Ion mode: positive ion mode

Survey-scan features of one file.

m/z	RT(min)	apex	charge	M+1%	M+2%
524.539	13.87	1.9e1	-	-	-
125.965	13.87	1.6e1	-	-	-
634.604	13.87	1.1e1	-	-	-
647.627	13.87	8.1e0	-	-	-
141.958	13.88	5.0e1	-	-	-
137.969	13.88	1.2e1	-	-	-
588.524	13.88	9.3e0	-	-	-
564.528	13.89	1.5e1	-	-	-
593.580	13.89	1.3e1	-	-	-
707.450	13.90	1.1e1	-	-	-
110.525	13.92	1.2e1	-	-	-
137.965	13.92	1.0e1	-	-	-
484.496	13.93	6.3e0	-	-	-
142.987	13.94	2.6e1	-	-	-
286.905	13.94	2.1e1	-	-	-
156.983	13.94	9.6e0	-	-	-
561.491	13.94	8.9e0	-	-	-
146.979	13.94	8.7e0	-	-	-
172.983	13.94	1.7e1	-	-	-
114.027	13.94	1.0e1	-	-	-
100.510	13.95	6.9e1	-	-	-
101.006	13.96	7.1e0	-	-	-
144.988	13.97	3.0e1	-	-	-
313.918	13.99	1.7e1	-	-	-
143.962	14.00	7.8e1	-	-	-
140.951	14.00	2.7e1	-	-	-
594.616	14.01	1.9e1	-	-	-
566.541	14.01	1.8e1	-	-	-
286.898	14.02	1.7e1	-	-	-
113.512	14.03	6.1e0	-	-	-
550.509	14.04	1.9e1	-	-	-
574.525	14.04	1.2e1	-	-	-
610.637	14.05	1.3e1	-	-	-
158.967	14.05	4.7e1	-	-	-
108.024	14.05	1.4e1	-	-	-
544.458	14.06	1.0e1	-	-	-
154.970	14.07	5.2e1	-	-	-
183.947	14.07	1.9e1	-	-	-
224.988	14.09	2.3e1	-	-	-
143.004	14.09	1.3e1	-	-	-
